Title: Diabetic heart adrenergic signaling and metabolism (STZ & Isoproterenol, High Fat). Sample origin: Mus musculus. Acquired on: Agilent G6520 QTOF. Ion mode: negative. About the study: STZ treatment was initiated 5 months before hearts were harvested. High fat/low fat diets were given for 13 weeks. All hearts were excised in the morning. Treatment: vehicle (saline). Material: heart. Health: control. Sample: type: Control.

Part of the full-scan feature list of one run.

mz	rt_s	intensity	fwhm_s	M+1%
310.985	499	8.2e2	23	-
391.270	500	2.1e3	20	25
959.566	500	1.2e3	14	-
871.511	502	2.7e3	66	54
931.553	502	1.3e3	31	-
1065.024	502	1.3e3	21	-
867.549	503	1.1e3	10	-
934.001	503	9.8e2	27	-
670.003	503	8.2e2	29	-
536.988	504	3.2e3	34	16
423.079	504	2.3e3	14	-
135.035	504	1.2e3	15	-
808.991	505	1.5e3	17	-
288.964	505	1.1e3	22	-
789.006	505	9.6e2	44	-
202.099	506	1.3e3	15	-
145.981	506	9.2e2	37	-
897.517	506	8.2e2	14	-
204.056	507	1.2e3	13	-
192.055	508	2.5e3	10	-
341.072	508	2.0e3	14	-
135.037	508	9.9e2	7	-
914.019	509	9.8e2	38	-
884.518	510	8.1e2	15	-
538.987	511	1.0e3	25	-
912.021	513	1.6e3	44	-
787.010	514	1.8e3	45	-
1023.996	517	3.2e3	12	-
538.983	518	8.4e2	32	-
1126.589	520	2.3e3	24	-
252.009	520	1.4e3	30	-
1025.044	520	1.4e3	19	-
376.019	521	3.1e3	39	-
514.264	521	1.6e3	19	35
1062.087	522	3.2e3	27	-
999.893	522	1.7e3	11	-
1001.888	522	1.5e3	11	36
1190.084	522	1.2e3	21	-
130.079	522	1.1e3	40	-
1064.581	522	1.1e3	26	-
1074.074	524	1.2e3	31	-
1199.087	525	3.3e3	32	-
1127.089	525	3.1e3	25	57
128.022	525	2.7e3	10	-
228.151	525	1.4e3	12	-
172.089	525	1.4e3	11	-
158.074	525	1.0e3	17	-
1136.081	526	3.5e3	33	-
1063.083	526	2.9e3	25	103
999.575	526	9.6e2	15	87
1138.080	526	8.3e2	21	-
754.053	527	1.2e3	30	43
1127.591	527	8.5e2	18	206
1149.067	528	1.4e3	39	-
751.292	528	8.2e2	16	-
1135.082	529	3.2e3	33	71
1198.089	529	2.9e3	31	-
1003.073	529	1.7e3	30	27
879.063	529	1.5e3	31	57
1073.077	529	1.2e3	31	-
502.032	530	4.4e3	36	-
1197.587	530	4.2e3	32	119
503.028	531	2.8e3	37	16
1136.581	531	2.4e3	32	85
1046.990	531	1.5e3	28	-
895.558	531	1.0e3	13	-
1022.061	532	3.9e3	39	-
1072.576	532	1.8e3	34	94
1025.053	532	1.2e3	22	-
1150.067	532	1.1e3	37	-
807.959	532	1.0e3	16	-
121.023	534	1.7e3	11	-
1024.056	537	1.6e3	20	-
1082.579	537	1.5e3	44	92
397.005	537	1.3e3	50	-
129.038	537	9.1e2	9	-
1147.072	538	3.8e3	36	107
959.574	538	2.5e3	56	-
775.032	538	2.3e3	44	-
1146.573	538	9.7e2	21	91
1158.061	538	8.9e2	9	-
130.080	539	8.6e2	8	-
525.010	541	1.4e3	33	-
669.010	541	1.2e3	15	-
960.572	541	8.5e2	39	-
288.964	542	8.8e2	15	-
1190.035	543	2.6e3	12	46
554.122	543	2.2e3	59	-
265.036	543	1.2e3	13	-
871.517	544	1.9e3	20	-
524.013	544	1.8e3	22	-
808.988	544	1.7e3	15	-
545.996	544	1.1e3	15	-
180.027	544	8.3e2	17	-
173.109	545	2.6e3	11	-
206.001	545	2.6e3	48	-
887.506	545	1.6e3	22	-
398.000	545	1.5e3	49	-
74.020	545	9.6e2	35	-
806.476	546	1.3e3	33	-
817.995	546	9.5e2	8	72
163.991	547	4.4e3	19	-
961.991	547	4.1e3	9	27
1087.000	547	3.9e3	10	29
176.031	547	3.8e3	14	-
558.969	547	2.1e3	19	17
433.958	547	1.4e3	14	-
145.982	547	1.4e3	20	-
1112.952	547	1.2e3	355	-
274.988	547	8.8e2	8	-
546.991	547	8.5e2	13	-
773.501	547	8.3e2	33	-
1108.987	548	2.5e3	9	33
310.984	548	2.4e3	14	-
292.973	548	2.1e3	14	-
727.946	548	1.2e3	10	-
457.976	548	1.1e3	12	-
830.973	548	1.1e3	11	-
241.965	548	9.3e2	14	-
770.487	548	8.9e2	40	-
273.995	549	1.3e3	18	-
313.000	549	1.1e3	9	-
747.490	549	8.8e2	21	-
913.525	549	8.4e2	20	-
983.970	550	4.3e3	12	31
1005.956	550	3.2e3	8	23
1130.967	550	1.7e3	8	35
1152.946	550	1.6e3	8	28
441.110	550	1.6e3	6	-
376.953	550	1.3e3	14	-
807.482	550	1.0e3	14	-
1056.512	550	9.8e2	16	56
223.063	550	9.1e2	20	-
188.083	550	9.0e2	13	-
852.950	550	8.8e2	10	-
733.023	550	3.2e3	10	24
580.951	550	1.9e3	14	-
1104.561	550	1.4e3	15	64
286.091	550	1.4e3	10	-
158.074	550	8.9e2	14	-
622.933	551	4.2e3	9	-
461.020	551	2.9e3	12	-
769.927	551	2.4e3	9	-
771.927	551	1.6e3	8	-
468.066	551	1.4e3	16	-
229.961	551	1.1e3	16	-
284.255	551	9.1e2	31	-
624.932	552	2.4e3	9	-
832.493	552	2.2e3	36	-
572.462	552	1.8e3	33	42
937.978	552	1.6e3	22	-
308.018	552	1.3e3	10	-
916.919	552	1.3e3	6	-
918.919	552	1.0e3	8	-
643.988	553	3.4e3	11	17
330.948	553	2.8e3	14	-
754.076	553	2.0e3	12	-
812.034	553	1.8e3	13	-
790.981	553	1.7e3	13	-
535.896	553	1.5e3	11	-
308.023	553	1.0e3	7	-
170.073	553	9.2e2	15	-
518.978	553	9.1e2	5	-
352.000	554	4.3e3	20	-
321.071	554	2.9e3	20	-
701.945	554	1.6e3	12	-
533.900	554	1.6e3	12	-
703.942	554	1.2e3	13	-
680.896	554	1.1e3	8	-
501.008	554	9.8e2	10	-
608.072	554	9.1e2	10	-
285.088	554	9.1e2	22	-
850.935	554	8.2e2	7	-
462.090	555	9.9e2	19	-
814.027	555	9.4e2	14	-
325.008	555	9.0e2	5	-
287.920	555	8.0e2	8	-
354.017	556	1.8e3	30	-
775.130	556	1.6e3	14	-
869.992	556	1.0e3	13	-
600.476	556	8.2e2	38	-
482.075	557	4.2e3	19	20
554.952	557	2.0e3	17	-
175.077	557	1.8e3	15	-
556.951	557	1.7e3	17	-
386.907	557	1.5e3	12	-
722.997	557	1.5e3	17	-
833.088	557	1.3e3	15	-
388.903	557	1.2e3	11	-
286.089	557	1.2e3	18	-
489.119	557	1.1e3	16	-
483.087	557	9.4e2	11	-
303.218	557	8.4e2	61	-
665.042	558	3.6e3	15	24
978.623	558	3.4e3	25	-
686.096	558	2.9e3	18	-
461.089	558	2.7e3	20	-
578.003	558	2.2e3	18	-
315.101	558	1.8e3	10	-
724.996	558	1.4e3	18	-
